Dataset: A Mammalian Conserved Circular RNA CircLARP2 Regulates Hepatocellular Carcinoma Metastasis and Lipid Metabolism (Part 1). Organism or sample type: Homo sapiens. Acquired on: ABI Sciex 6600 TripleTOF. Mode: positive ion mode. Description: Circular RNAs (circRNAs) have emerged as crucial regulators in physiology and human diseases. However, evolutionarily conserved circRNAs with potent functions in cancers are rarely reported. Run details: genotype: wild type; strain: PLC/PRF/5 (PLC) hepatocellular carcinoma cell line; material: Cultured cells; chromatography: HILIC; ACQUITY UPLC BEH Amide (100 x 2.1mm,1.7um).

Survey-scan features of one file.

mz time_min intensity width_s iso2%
304.114 6.87 1.4e4 5 -
162.075 6.87 1.3e4 5 -
326.094 6.87 1.3e4 4 -
144.064 6.87 1.0e4 5 -
241.079 6.87 5.6e3 6 -
306.694 6.87 5.0e3 8 -
698.415 6.87 4.8e3 6 -
116.070 6.87 4.0e3 15 -
720.396 6.87 3.6e3 6 -
459.168 6.87 3.5e3 6 -
202.071 6.87 3.5e3 6 -
342.067 6.87 3.0e3 3 -
594.294 6.87 2.9e3 11 -
452.208 6.87 2.7e3 7 -
686.670 6.87 2.4e3 18 -
98.058 6.87 2.4e3 5 -
229.117 6.88 8.8e3 7 -
202.068 6.88 3.0e3 8 -
497.144 6.89 3.5e3 5 -
686.001 6.89 2.5e3 18 -
693.996 6.89 2.4e3 16 -
363.187 6.90 1.2e4 5 -
374.212 6.90 8.0e3 6 -
810.421 6.90 4.8e3 16 22
249.095 6.90 4.7e3 6 -
265.068 6.90 4.4e3 7 -
201.085 6.90 4.2e3 5 -
1039.487 6.90 3.0e3 17 -
474.169 6.90 2.9e3 4 -
693.330 6.90 2.6e3 17 -
401.141 6.90 2.5e3 6 -
205.085 6.90 2.3e3 21 -
393.027 6.92 1.0e4 3 -
810.427 6.92 3.6e3 14 29
210.085 6.92 3.5e3 9 -
399.036 6.92 3.3e3 5 -
825.404 6.92 2.9e3 3 -
709.381 6.92 2.8e3 5 -
487.284 6.92 2.7e3 7 -
509.264 6.92 2.4e3 7 -
415.142 6.93 1.2e4 4 -
431.113 6.93 6.4e3 4 -
276.164 6.93 4.4e3 12 -
289.160 6.93 2.5e3 11 -
274.067 6.95 6.4e3 8 -
348.175 6.95 4.7e3 7 -
452.091 6.95 2.7e3 4 -
695.340 6.95 2.6e3 9 -
393.160 6.95 2.4e3 5 -
188.174 6.96 8.2e3 63 -
331.109 6.96 7.6e3 9 -
347.081 6.96 6.7e3 11 -
309.127 6.96 3.8e3 11 -
171.094 6.96 3.2e3 27 -
439.139 6.96 2.9e3 3 -
310.110 6.96 2.5e3 12 -
389.177 6.97 7.4e3 4 -
347.084 6.97 5.7e3 11 -
417.209 6.99 2.6e3 4 -
516.187 7.00 3.5e3 5 -
417.205 7.00 2.8e3 7 -
310.173 7.00 2.5e3 7 -
584.154 7.01 1.7e4 5 12
260.052 7.01 1.2e4 6 -
447.217 7.01 6.9e3 4 -
282.033 7.01 6.7e3 6 -
530.300 7.01 3.7e3 8 -
662.322 7.01 3.5e3 5 -
242.042 7.01 3.5e3 6 -
460.236 7.01 3.0e3 6 -
106.049 7.01 2.6e3 7 -
673.818 7.01 2.3e3 4 -
120.065 7.03 1.5e4 7 -
445.151 7.03 9.6e3 4 -
486.176 7.03 8.0e3 4 -
417.266 7.03 3.8e3 5 -
233.112 7.03 3.8e3 7 -
232.081 7.03 3.5e3 6 -
502.148 7.03 3.5e3 4 -
293.069 7.03 3.2e3 6 -
423.168 7.03 3.1e3 4 -
173.019 7.03 3.0e3 6 -
691.828 7.03 2.6e3 4 -
186.076 7.03 2.5e3 7 -
246.155 7.04 1.4e4 14 -
287.061 7.04 6.3e3 7 -
262.149 7.04 5.7e3 21 -
461.123 7.04 3.9e3 4 -
674.321 7.04 3.6e3 18 -
824.368 7.04 3.4e3 4 -
419.184 7.04 3.1e3 5 -
605.305 7.05 1.2e4 7 -
318.174 7.05 5.8e3 24 -
495.177 7.05 5.2e3 6 -
652.076 7.05 5.0e3 4 -
717.866 7.05 2.9e3 8 -
511.152 7.05 2.5e3 5 -
298.098 7.05 2.4e3 9 -
555.310 7.07 3.7e3 7 -
667.995 7.07 3.7e3 13 -
732.378 7.07 3.0e3 5 -
187.070 7.08 8.7e3 4 -
666.994 7.08 7.7e3 15 -
999.987 7.08 3.5e3 14 -
499.294 7.08 2.8e3 16 -
685.277 7.08 2.4e3 25 -
188.054 7.10 1.6e4 7 -
243.036 7.10 8.0e3 5 -
361.170 7.10 7.6e3 3 -
76.039 7.10 4.8e3 6 -
303.175 7.10 4.1e3 15 -
374.215 7.10 3.8e3 7 -
317.191 7.10 3.1e3 12 -
317.074 7.10 3.1e3 6 -
359.200 7.10 3.0e3 17 -
152.031 7.10 2.8e3 7 -
333.051 7.10 2.6e3 6 -
328.109 7.10 2.3e3 8 -
295.095 7.11 9.6e3 7 -
435.290 7.11 8.5e3 8 -
142.050 7.11 6.8e3 8 -
546.196 7.11 4.6e3 7 -
869.576 7.11 4.2e3 8 -
317.077 7.11 3.7e3 8 -
373.215 7.11 3.7e3 7 -
355.153 7.11 3.0e3 15 -
399.182 7.11 2.7e3 6 -
675.332 7.11 2.3e3 8 -
159.075 7.11 2.3e3 8 -
667.662 7.13 6.6e3 14 -
329.190 7.13 5.0e3 12 -
306.128 7.13 3.9e3 9 -
561.280 7.13 3.2e3 14 -
679.360 7.13 2.4e3 4 -
575.213 7.14 8.3e3 4 -
289.005 7.15 3.7e3 10 -
556.316 7.15 3.4e3 8 -
403.189 7.15 3.3e3 4 -
560.075 7.17 2.7e3 5 -
932.440 7.17 2.4e3 8 -
235.092 7.18 9.8e3 10 -
219.097 7.18 6.1e3 5 -
429.154 7.18 4.8e3 4 -
931.442 7.18 4.6e3 7 19
412.109 7.18 4.1e3 3 -
645.346 7.18 3.5e3 8 -
261.153 7.18 3.2e3 8 -
332.146 7.18 3.2e3 4 -
303.179 7.18 2.8e3 10 -
361.208 7.18 2.5e3 8 -
738.383 7.18 2.3e3 7 -
320.034 7.19 2.0e4 6 11
472.161 7.19 1.1e4 4 -
336.006 7.19 7.4e3 7 -
284.083 7.19 7.1e3 4 -
479.244 7.19 6.2e3 8 -
901.522 7.19 2.9e3 6 -
342.165 7.19 2.6e3 8 -
217.080 7.19 2.5e3 8 -
694.327 7.19 2.3e3 8 -
257.072 7.19 2.3e3 6 -
433.199 7.21 7.8e3 5 -
232.139 7.21 4.4e3 7 -
245.042 7.21 4.4e3 8 -
355.151 7.21 3.2e3 6 -
307.100 7.21 3.2e3 4 -
1188.554 7.21 3.1e3 6 -
375.220 7.21 2.7e3 7 -
981.002 7.21 2.3e3 5 -
276.117 7.22 9.0e3 7 -
374.211 7.22 4.6e3 10 -
771.939 7.22 3.4e3 4 -
463.248 7.22 3.0e3 7 -
248.161 7.22 2.7e3 8 -
594.778 7.22 2.4e3 8 -
282.996 7.22 2.3e3 11 -
316.150 7.22 2.3e3 5 -
213.015 7.24 9.2e3 18 -
218.150 7.24 5.4e3 8 -
517.259 7.24 5.0e3 6 -
810.127 7.24 3.9e3 6 -
472.273 7.24 2.8e3 7 -
358.205 7.24 2.4e3 8 -
449.234 7.25 8.9e3 13 -
827.382 7.25 5.4e3 5 22
814.406 7.25 2.7e3 5 -
373.169 7.25 2.6e3 5 -
345.104 7.26 1.8e4 9 -
285.119 7.26 1.4e4 8 -
221.076 7.26 6.1e3 4 -
505.234 7.26 5.9e3 5 -
407.710 7.26 4.6e3 6 -
580.017 7.26 3.7e3 4 -
347.153 7.26 2.4e3 9 -
686.094 7.28 1.3e4 5 -
250.093 7.28 1.1e4 6 -
807.393 7.28 6.7e3 5 16
451.264 7.28 4.8e3 9 -
262.050 7.28 4.6e3 5 -
487.232 7.28 3.2e3 6 -
